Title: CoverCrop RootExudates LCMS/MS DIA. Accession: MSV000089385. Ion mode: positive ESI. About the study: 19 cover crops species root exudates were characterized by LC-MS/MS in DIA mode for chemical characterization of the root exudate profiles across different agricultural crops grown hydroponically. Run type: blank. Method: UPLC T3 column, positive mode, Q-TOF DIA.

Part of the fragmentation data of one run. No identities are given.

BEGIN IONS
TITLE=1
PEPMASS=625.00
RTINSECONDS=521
584.8171 102
584.3160 164
570.2913 38
563.3082 126
562.8040 384
562.3020 654
540.2857 43
496.2661 40
482.2358 41
475.2536 119
474.7532 477
474.2508 999
471.2409 49
452.7399 47
452.2386 101
359.2382 56
343.1314 177
337.2351 40
337.1145 74
335.2203 81
333.2029 82
321.2406 176
319.2255 180
301.0761 75
279.0932 251
229.1414 56
201.0462 256
133.0865 66
124.0874 77
121.0669 59
105.0702 232
100.0762 130
98.9619 87
95.0864 36
91.0547 49
84.9598 385
END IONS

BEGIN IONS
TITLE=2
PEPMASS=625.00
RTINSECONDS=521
613.3421 53
585.3245 60
584.8176 164
584.3176 248
563.3096 92
562.8058 310
562.3032 418
496.2632 66
475.2552 160
474.7523 488
474.2509 999
471.2435 68
452.2386 44
359.2405 41
343.1331 211
337.2351 43
337.1154 70
335.2206 76
333.2045 94
321.2409 153
319.2257 173
301.0758 88
280.0966 43
279.0946 292
229.1421 42
201.0470 256
133.0860 70
124.0881 57
121.0656 58
105.0701 247
100.0759 115
98.9621 89
95.0863 46
91.0556 47
89.0607 39
84.9601 346
END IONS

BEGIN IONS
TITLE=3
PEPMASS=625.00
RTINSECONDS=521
585.3207 98
584.8171 265
584.3163 410
563.3007 43
562.8051 151
562.3049 340
496.7667 97
496.2646 177
482.2357 37
475.2528 137
474.7532 494
474.2507 999
471.2449 62
344.1355 38
343.1331 197
337.2374 48
337.1159 77
335.2211 93
333.2047 92
321.2407 161
319.2260 140
301.0773 104
291.1941 47
280.0973 38
279.0937 270
202.0523 37
201.0465 275
133.0857 49
124.0862 49
121.0661 66
105.0707 249
100.0763 155
98.9621 93
91.0553 50
84.9602 377
79.0568 40
END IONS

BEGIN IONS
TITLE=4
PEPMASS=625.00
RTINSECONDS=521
613.3477 49
585.3184 145
584.8168 404
584.3159 760
562.8030 121
562.3030 224
497.2679 73
496.7660 196
496.2633 459
475.2518 140
474.7539 480
474.2509 999
471.2437 68
343.1341 253
337.2371 57
337.1151 73
335.2196 105
333.2045 113
321.2410 216
319.2254 261
301.0768 84
291.1935 62
280.0967 57
279.0945 363
229.1407 69
201.0470 337
133.0860 70
124.0872 105
121.0648 67
105.0699 311
100.9581 45
100.0758 154
98.9616 124
95.0858 54
91.0531 57
84.9600 470
END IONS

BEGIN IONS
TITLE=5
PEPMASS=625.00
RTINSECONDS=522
606.8331 66
606.3284 96
585.3198 208
584.8183 522
584.3167 838
562.8083 81
562.3041 119
497.2657 149
496.7652 448
496.2643 999
493.2542 62
475.2540 107
474.7534 336
474.2514 830
343.1321 198
337.2381 61
337.1166 109
335.2186 139
333.2045 125
321.2410 247
319.2255 300
301.0765 114
299.2210 96
298.3475 212
279.0941 415
229.1441 61
201.0465 377
133.0873 106
124.0878 106
121.0651 75
105.0705 386
100.0769 163
98.9615 87
91.0549 77
84.9600 526
69.9949 70
END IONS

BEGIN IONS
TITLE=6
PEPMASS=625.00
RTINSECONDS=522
613.3444 43
606.8300 115
606.3303 155
585.3196 120
584.8176 330
584.3159 567
562.3044 48
497.2683 177
496.7656 494
496.2636 999
493.2550 58
475.2534 49
474.7509 122
474.2502 346
343.1323 130
337.1152 64
335.2175 90
333.2040 91
321.2402 169
319.2247 190
301.0757 69
299.3524 77
299.2203 81
298.3469 385
280.0981 43
279.0944 286
229.1430 58
201.0470 233
133.0855 52
124.0878 70
121.0642 47
105.0703 241
100.0768 140
98.9613 121
91.0547 56
84.9597 416
END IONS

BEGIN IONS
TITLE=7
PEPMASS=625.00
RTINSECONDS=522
613.3435 43
607.3339 49
606.8290 125
606.3291 219
585.3198 58
584.8168 173
584.3161 302
518.2771 39
497.7698 37
497.2679 131
496.7654 500
496.2639 999
493.2526 55
474.7531 69
474.2496 147
343.1328 83
337.2334 40
335.2189 64
333.2050 89
321.2408 123
319.2241 132
301.0749 70
299.3517 101
299.2203 99
298.3472 578
279.0940 240
201.0466 203
133.0857 57
124.0864 36
121.0642 48
105.0701 205
100.0763 120
98.9624 83
97.9697 36
91.0546 42
84.9599 282
END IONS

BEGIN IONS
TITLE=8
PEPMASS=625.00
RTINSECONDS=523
607.3319 71
606.8306 165
606.3282 296
585.3182 46
584.8177 122
584.3181 204
518.7781 51
518.2776 78
497.2675 163
496.7653 511
496.2641 999
493.7551 34
493.2556 63
474.2513 78
343.1332 71
335.2187 73
333.2044 69
321.2407 131
319.2255 151
301.0761 50
299.3496 131
299.2192 112
298.3471 775
279.0941 172
229.1428 46
201.0464 196
186.2223 43
158.1910 36
133.0864 54
124.0870 50
121.0656 42
105.0701 194
100.0762 94
98.9628 71
91.0536 32
84.9596 263
END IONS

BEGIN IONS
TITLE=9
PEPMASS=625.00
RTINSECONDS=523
613.3414 33
607.3324 90
606.8311 230
606.3294 391
584.8170 68
584.3169 110
518.7787 145
518.2758 220
497.2657 137
496.7666 529
496.2638 999
493.2552 43
343.1322 55
337.2352 36
335.2213 72
333.2041 69
321.2395 132
319.2248 155
301.0764 63
299.3505 171
299.2205 143
298.3470 962
279.0942 213
229.1412 38
201.0470 183
186.2217 42
158.1913 40
133.0870 65
124.0866 47
121.0652 35
105.0705 201
100.0759 93
98.9630 81
95.0854 35
91.0552 39
84.9600 332
END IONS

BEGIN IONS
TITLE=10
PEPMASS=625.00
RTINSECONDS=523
607.3328 101
606.8312 280
606.3292 458
584.8181 58
584.3193 82
519.2797 81
518.7787 290
518.2767 502
497.2675 127
496.7661 453
496.2634 884
493.2560 46
347.1822 39
343.1319 41
335.2184 93
333.2047 89
321.2400 144
319.2255 153
301.0744 76
299.3511 191
299.2190 159
298.3471 999
291.1932 40
279.0934 293
229.1437 53
201.0463 250
186.2228 49
158.1906 47
133.0865 69
124.0872 53
121.0655 55
105.0704 216
100.0763 143
98.9620 93
91.0540 48
84.9596 374
END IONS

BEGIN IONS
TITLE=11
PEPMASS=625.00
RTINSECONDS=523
607.3290 81
606.8318 296
606.3298 510
526.2617 55
519.7823 52
519.2794 171
518.7787 597
518.2762 999
497.2694 115
496.7646 371
496.2637 759
347.1839 47
343.1331 45
337.2343 54
335.2197 132
333.2049 111
321.2402 195
319.2244 200
301.0777 95
299.3523 166
299.2201 163
298.3472 944
291.1950 56
280.0982 62
279.0939 355
235.1316 50
201.0467 348
186.2241 50
177.1157 54
133.0870 70
124.0882 88
121.0660 63
105.0706 273
100.0756 148
98.9614 106
84.9597 459
END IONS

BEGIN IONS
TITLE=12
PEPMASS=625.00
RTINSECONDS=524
607.3307 49
606.8307 130
606.3289 203
540.2925 36
526.2604 42
519.7830 39
519.2810 183
518.7781 545
518.2772 999
515.2676 38
497.2645 39
496.7657 158
496.2638 294
337.2366 47
335.2187 76
333.2024 68
321.2403 145
319.2242 139
301.0757 55
299.3521 68
299.2206 86
298.3467 362
280.0984 32
279.0939 215
229.1406 32
201.0468 217
133.0861 50
124.0865 55
121.0660 44
105.0700 155
100.0759 98
98.9616 62
97.9679 35
95.0875 35
89.0604 33
84.9599 278
END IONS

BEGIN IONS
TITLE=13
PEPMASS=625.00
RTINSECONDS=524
607.3315 29
606.8316 72
606.3291 114
540.7917 44
540.2884 69
526.2593 39
519.7826 40
519.2812 159
518.7781 513
518.2762 999
515.2706 39
496.7623 63
496.2629 133
335.2188 77
333.2029 56
321.2412 117
320.2303 26
319.2252 131
301.0766 64
299.3505 30
299.2208 57
298.3467 144
280.1023 28
279.0938 190
235.1308 26
229.1434 41
201.0466 183
133.0869 39
124.0871 47
121.0644 42
105.0703 164
100.0758 87
98.9617 54
97.9698 27
91.0546 26
84.9602 256
END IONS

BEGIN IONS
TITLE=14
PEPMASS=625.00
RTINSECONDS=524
613.3373 23
606.8307 34
606.3303 65
541.2914 24
540.7921 97
540.2908 155
526.2602 34
519.7814 35
519.2816 165
518.7789 557
518.2766 999
515.2664 36
496.2646 67
337.2357 35
335.2189 77
333.2059 58
321.2398 115
319.2242 129
301.0755 57
299.2200 29
298.3478 75
291.1942 32
280.0973 24
279.0942 209
229.1403 36
201.0469 188
133.0863 50
124.0874 39
121.0641 45
105.0700 141
100.0757 85
98.9616 61
97.9694 28
95.0859 35
91.0547 31
84.9596 265
END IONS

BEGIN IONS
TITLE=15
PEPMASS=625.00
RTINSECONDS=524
606.3258 43
541.2955 74
540.7927 236
540.2913 420
526.2669 30
519.7817 47
519.2816 174
518.7801 568
518.2770 999
515.2736 38
496.2655 33
337.2364 37
335.2201 99
333.2030 81
321.2397 137
319.2248 138
301.0760 76
299.2209 32
298.3479 65
291.1931 34
280.0974 46
279.0942 245
235.1324 29
229.1405 41
201.0467 214
133.0913 30
124.0874 50
121.0657 46
105.0695 147
100.9562 29
100.0764 103
98.9621 88
97.9695 36
95.0862 31
91.0543 43
84.9600 280
END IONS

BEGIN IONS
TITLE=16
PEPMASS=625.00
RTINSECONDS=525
548.2758 48
541.7988 47
541.2940 185
540.7928 533
540.2898 992
537.2864 38
526.2621 44
519.2814 170
518.7777 532
518.2767 999
515.2693 46
337.2359 60
335.2212 128
333.2031 110
321.2397 208
319.2253 213
301.0760 96
298.3495 47
291.1931 54
280.0963 42
279.0932 311
277.1781 38
249.1850 69
235.1314 55
229.1426 69
201.0469 287
133.0867 81
124.0883 87
121.0650 68
105.0699 211
100.9593 51
100.0767 144
98.9614 103
97.9695 58
91.0548 46
84.9599 452
END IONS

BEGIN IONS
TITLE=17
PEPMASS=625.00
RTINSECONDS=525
562.3016 37
548.2745 41
541.7943 60
541.2938 183
540.7916 533
540.2900 999
537.2906 36
519.2800 71
518.7788 197
518.2775 440
337.2364 44
335.2207 97
333.2053 82
321.2402 157
319.2256 167
301.0765 78
291.1944 42
280.0969 32
279.0946 199
263.1596 26
249.1860 121
235.1310 30
229.1423 33
221.1431 25
201.0469 197
133.0857 48
124.0868 57
121.0644 44
105.0704 166
100.9573 27
100.0763 106
98.9615 64
97.9705 27
95.0849 30
91.0548 40
84.9598 302
END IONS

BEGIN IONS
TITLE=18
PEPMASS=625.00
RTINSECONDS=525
562.8029 41
562.3022 65
548.7743 27
548.2734 36
541.7916 46
541.2957 182
540.7911 563
540.2902 999
537.2834 48
519.2829 36
518.7803 99
518.2775 189
337.2362 29
335.2192 71
333.2036 54
321.2423 116
319.2246 124
301.0767 70
291.1948 46
280.0971 27
279.0937 207
276.1593 29
250.1890 32
249.1852 225
233.1552 39
229.1422 37
201.0470 196
144.0775 27
133.0842 37
124.0869 43
121.0640 39
105.0701 123
100.0765 90
98.9618 67
91.0550 45
84.9596 255
END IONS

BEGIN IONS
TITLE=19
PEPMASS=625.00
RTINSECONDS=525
563.3033 27
562.8057 89
562.3033 169
548.7755 28
548.2754 48
541.7928 42
541.2925 198
540.7918 589
540.2895 999
537.2841 49
518.7803 61
518.2758 97
337.2370 25
335.2195 64
333.2054 73
322.2451 29
321.2409 125
319.2248 140
301.0779 54
291.1942 65
280.0964 24
279.0940 175
276.1598 73
250.1892 87
249.1850 541
233.1530 69
201.0471 181
124.0869 44
121.0656 38
105.0703 132
100.0756 72
98.9617 70
97.9693 29
95.0853 26
91.0540 32
84.9597 243
END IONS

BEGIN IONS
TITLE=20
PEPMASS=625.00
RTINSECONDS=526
563.3055 52
562.8057 166
562.3047 306
548.2767 42
541.2938 148
540.7916 451
540.2908 806
537.2897 32
518.2768 38
335.2198 59
333.2047 49
321.2410 118
319.2251 137
301.0768 49
291.1953 96
279.0944 196
277.1664 33
276.1602 157
250.1895 154
249.1854 999
233.1547 177
203.1059 31
201.0469 194
187.1126 36
144.0727 37
137.0599 28
133.0848 31
124.0861 35
121.0650 38
105.0709 91
100.9568 28
100.0759 85
98.9620 63
97.9694 36
91.0549 42
84.9603 246
END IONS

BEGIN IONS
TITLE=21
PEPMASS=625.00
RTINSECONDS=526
563.3068 56
562.8035 159
562.3024 289
541.2931 53
540.7918 189
540.2900 339
335.2201 31
333.2032 34
321.2401 69
319.2246 78
301.0769 34
291.1962 84
279.0928 106
277.1610 21
276.1595 147
250.1885 163
249.1853 999
234.1578 28
233.1536 176
203.1085 34
201.0468 83
187.1129 32
133.0860 20
121.0656 20
105.0701 59
100.0761 48
98.9625 37
84.9599 144
END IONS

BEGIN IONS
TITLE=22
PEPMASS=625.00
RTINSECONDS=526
563.3059 45
562.8052 161
562.3024 255
541.2937 30
540.7919 73
540.2902 137
335.2183 20
333.2031 21
321.2398 42
319.2251 46
301.0761 25
291.1953 81
279.0933 68
277.1631 29
276.1592 169
261.1365 21
260.1296 24
250.1886 170
249.1850 999
234.1584 25
233.1543 188
203.1086 38
201.0473 73
187.1101 20
144.0692 20
121.0655 24
105.0705 48
100.0755 32
98.9618 26
84.9602 98
END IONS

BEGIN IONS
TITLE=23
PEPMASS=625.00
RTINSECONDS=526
563.3029 38
562.8046 129
562.3030 233
540.7925 32
540.2902 51
321.2391 28
319.2248 37
291.1954 85
279.0933 53
277.1642 35
276.1597 179
261.1363 21
260.1300 25
250.1886 163
249.1850 999
234.1571 25
233.1537 183
203.1070 34
201.0465 55
105.0709 36
100.0763 23
84.9597 64
END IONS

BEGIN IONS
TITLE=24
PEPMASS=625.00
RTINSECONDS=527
584.8161 20
584.3160 38
563.3064 37
562.8048 110
562.3039 208
540.2900 22
321.2400 27
319.2254 31
291.1964 81
279.0945 49
277.1647 37
276.1600 183
261.1354 21
260.1291 30
250.1887 174
249.1855 999
234.1579 22
233.1545 197
203.1080 39
202.1238 21
201.0473 50
105.0711 28
100.0762 23
84.9599 61
END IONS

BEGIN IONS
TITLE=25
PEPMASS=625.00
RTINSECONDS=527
584.8187 39
584.3170 66
563.3052 31
562.8056 95
562.3027 161
319.2251 37
291.1960 80
279.0931 44
277.1639 32
276.1598 180
260.1292 20
250.1889 165
249.1853 999
234.1577 25
233.1540 180
203.1072 35
201.0469 38
105.0710 27
84.9599 59
END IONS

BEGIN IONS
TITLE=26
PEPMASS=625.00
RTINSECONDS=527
585.3200 27
584.8177 75
584.3163 122
563.3057 25
562.8039 72
562.3023 137
321.2402 24
319.2249 42
291.1953 79
279.0944 53
277.1635 30
276.1597 171
260.1280 23
250.1886 164
249.1850 999
234.1577 23
233.1538 184
203.1070 31
201.0466 50
105.0707 25
100.0761 24
84.9598 64
END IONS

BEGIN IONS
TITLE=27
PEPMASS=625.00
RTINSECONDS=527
585.3196 51
584.8196 125
584.3158 219
563.3062 23
562.8051 54
562.3026 119
343.2473 21
343.1317 41
321.2401 33
319.2252 56
291.1960 89
279.0944 69
277.1634 30
276.1599 185
261.1373 21
260.1278 22
250.1887 163
249.1852 999
234.1576 21
233.1540 182
203.1076 33
201.0470 64
105.0705 33
100.0765 32
98.9619 21
84.9602 89
END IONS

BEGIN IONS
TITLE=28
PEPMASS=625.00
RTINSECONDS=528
606.8320 24
606.3259 34
585.3198 75
584.8179 217
584.3162 381
562.8054 44
562.3041 86
367.2456 20
343.2460 37
343.1316 62
337.1155 28
335.2177 25
333.2056 30
321.2395 48
319.2248 70
301.0764 32
291.1951 84
279.0936 107
277.1665 31
276.1602 175
261.1363 22
260.1315 25
250.1889 148
249.1851 999
233.1541 178
203.1067 31
201.0470 103
105.0705 44
100.0769 46
98.9623 31
91.0558 25
84.9601 132
END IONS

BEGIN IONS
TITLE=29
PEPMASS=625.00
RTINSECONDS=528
607.3318 123
606.8310 351
606.3306 577
592.3007 77
585.3198 220
584.8174 565
584.3158 999
562.3046 77
367.2430 88
343.2455 180
343.1312 198
337.1179 115
335.2208 105
333.2038 88
321.2401 149
320.2292 61
319.2249 314
301.0762 117
291.1958 129
280.0980 75
279.0937 389
276.1600 102
250.1886 154
249.1850 989
233.1535 174
229.1431 71
201.0468 461
124.0879 91
121.0665 47
105.0702 97
100.0766 162
98.9619 136
97.9687 63
95.0861 50
91.0550 88
84.9599 466
END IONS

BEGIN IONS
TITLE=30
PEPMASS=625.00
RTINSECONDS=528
614.3094 69
607.8350 62
607.3325 232
606.8302 603
606.3289 999
585.3199 142
584.8182 410
584.3163 739
367.2462 122
343.2453 233
343.1324 255
337.2384 68
337.1149 92
335.2207 121
333.2029 154
321.2404 249
320.2287 60
319.2251 448
301.0767 112
291.1935 113
279.0941 443
276.1606 92
250.1867 71
249.1850 586
233.1541 95
229.1419 86
201.0467 437
133.0879 76
124.0874 103
121.0651 59
105.0702 128
100.0763 209
98.9624 131
97.9698 73
91.0549 89
84.9598 595
END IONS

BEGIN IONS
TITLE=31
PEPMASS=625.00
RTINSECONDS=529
614.3181 79
607.8326 59
607.3309 243
606.8315 639
606.3286 999
585.3211 90
584.8202 248
584.3169 375
367.2545 58
367.2390 70
343.2464 145
343.1310 183
337.1150 73
335.2205 120
333.2048 120
321.2406 189
320.2308 56
319.2249 464
301.0754 114
291.1932 101
280.0995 70
279.0940 390
249.1941 54
249.1837 182
229.1412 73
201.0473 338
133.0849 50
124.0863 77
121.0658 61
105.0712 91
100.0765 156
98.9620 130
97.9693 52
95.0856 60
91.0553 55
84.9603 468
END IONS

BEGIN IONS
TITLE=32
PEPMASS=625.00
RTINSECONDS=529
614.8154 48
614.3129 57
607.8342 61
607.3318 243
606.8313 654
606.3282 999
584.8185 106
584.3172 214
367.2448 80
343.2460 99
343.1331 155
337.2371 62
337.1141 59
335.2235 73
333.2044 108
321.2403 219
320.2302 59
319.2253 454
301.0762 116
291.1931 81
280.0973 62
279.0937 396
249.1859 84
229.1412 62
202.0514 46
201.0464 422
124.0874 95
105.0703 114
100.9575 53
100.0765 187
98.9625 137
97.9697 61
95.0865 62
91.0534 60
84.9601 509
81.0708 52
END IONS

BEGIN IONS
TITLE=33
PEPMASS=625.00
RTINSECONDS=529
614.3148 52
607.8331 68
607.3336 203
606.8306 599
606.3280 999
584.8167 71
584.3136 81
367.2441 55
343.2479 78
343.1331 119
337.2336 65
337.1164 53
335.2194 128
333.2037 129
321.2404 238
320.2279 72
319.2252 524
301.0754 139
291.1939 90
280.0975 76
279.0937 517
249.1829 72
229.1428 94
201.0469 481
124.0867 100
119.0863 69
105.0700 93
100.9595 72
100.0754 177
98.9619 148
97.9691 49
95.0864 61
91.0541 67
84.9599 567
81.0711 57
69.9940 52
END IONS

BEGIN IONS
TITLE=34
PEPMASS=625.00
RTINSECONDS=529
614.8176 69
614.3154 96
607.3329 232
606.8308 696
606.3275 999
584.3135 75
343.2455 63
343.1324 175
337.2336 89
335.2207 143
333.2017 187
322.2430 76
321.2396 412
320.2265 128
319.2251 855
301.0747 214
291.1939 138
280.0974 100
279.0936 668
249.1851 78
229.1409 89
201.0462 688
133.0873 86
124.0870 171
119.0861 83
109.1024 65
105.0696 123
100.9578 96
100.0759 315
98.9623 254
97.9680 68
95.0860 105
93.0713 104
91.0536 119
84.9597 875
81.0699 71
END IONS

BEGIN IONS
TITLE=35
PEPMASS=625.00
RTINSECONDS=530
607.3309 146
606.8309 429
606.3289 698
343.1320 151
337.2378 138
335.2190 205
333.2029 219
321.2394 455
320.2281 160
319.2240 936
301.0762 232
291.1943 176
280.0975 91
279.0936 780
249.1841 85
235.1315 73
229.1436 138
202.0501 79
201.0470 823
137.0576 72
133.0870 98
124.0874 179
121.0657 65
119.0862 148
107.0876 77
105.0707 128
100.9556 73
100.0757 324
98.9624 290
96.9622 65
95.0841 64
93.0690 68
91.0533 95
84.9596 999
81.0721 88
69.9925 65
END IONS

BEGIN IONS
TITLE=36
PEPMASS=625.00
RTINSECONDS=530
607.3300 82
606.8297 249
606.3274 355
410.3265 92
343.1332 92
337.2354 151
335.2216 219
333.2040 226
321.2400 486
320.2293 144
319.2249 986
301.0766 273
291.1953 118
280.0993 127
279.0945 811
277.1801 77
249.1848 77
249.1486 79
229.1413 145
221.1149 80
201.0469 723
135.0467 68
124.9650 86
124.0875 163
119.0865 131
107.0868 87
105.0705 125
100.9568 76
100.0755 361
98.9622 269
97.9697 77
95.0865 124
93.0696 77
91.0556 184
84.9598 999
81.0704 77
END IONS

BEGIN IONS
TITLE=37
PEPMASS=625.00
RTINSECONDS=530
606.8281 91
606.3293 236
410.3258 79
351.2119 78
349.1964 74
343.1317 79
337.2335 133
335.2197 182
333.2054 236
322.2455 77
321.2404 498
320.2281 155
319.2241 947
301.0756 221
291.1923 130
283.2655 74
280.0983 132
279.0936 800
249.1807 61
229.1417 127
201.0466 708
133.0856 101
124.9638 69
124.0875 161
119.0846 115
105.0696 124
100.9582 102
100.0762 362
98.9611 243
97.9692 96
95.0858 105
93.0699 86
91.0555 132
84.9603 999
81.0705 85
69.9931 63
END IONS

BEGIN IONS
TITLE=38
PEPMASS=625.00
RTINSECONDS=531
606.8309 76
606.3294 140
343.1328 97
337.2346 109
335.2206 214
333.2020 195
322.2401 81
321.2386 516
320.2301 125
319.2242 999
301.0764 271
291.1930 168
283.2631 78
280.0969 125
279.0938 823
263.1619 105
229.1417 188
221.1151 87
201.0463 766
137.0585 99
124.0880 202
121.0651 84
119.0868 125
109.1014 98
105.0708 135
100.9563 115
100.0758 372
98.9620 286
97.9683 117
95.0854 114
93.0695 107
91.0542 132
84.9602 995
81.0706 83
79.0554 76
77.0393 77
END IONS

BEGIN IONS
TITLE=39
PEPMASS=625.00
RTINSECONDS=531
343.1333 67
337.2328 89
335.2189 194
333.2035 230
328.3258 68
322.2449 86
321.2404 568
320.2372 66
320.2246 70
319.2248 927
301.0761 220
291.1967 141
280.1005 114
279.0939 850
263.1620 76
249.1849 68
235.1314 68
229.1430 152
201.0464 680
148.0857 70
133.1003 68
124.9643 72
124.0883 163
119.0855 67
107.0860 74
105.0696 116
100.9589 83
100.0756 450
98.9618 256
97.9687 97
95.0862 147
91.0543 109
84.9600 999
81.0697 76
79.0547 78
69.9941 75
END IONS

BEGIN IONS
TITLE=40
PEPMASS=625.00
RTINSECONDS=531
387.2684 87
351.2135 73
337.2320 117
335.2194 188
333.2052 188
328.3231 77
321.2391 427
320.2298 122
319.2241 769
317.2095 59
312.3269 69
301.0752 235
291.1935 144
280.0988 129
279.0932 814
263.1646 63
235.1313 87
229.1418 161
202.0500 72
201.0459 718
124.9642 80
124.0866 167
119.0858 58
110.0097 75
109.1018 61
105.0699 102
100.9566 100
100.0760 413
98.9624 293
97.9694 81
95.0851 89
93.0695 79
91.0544 131
84.9597 999
81.0694 89
69.9932 61
END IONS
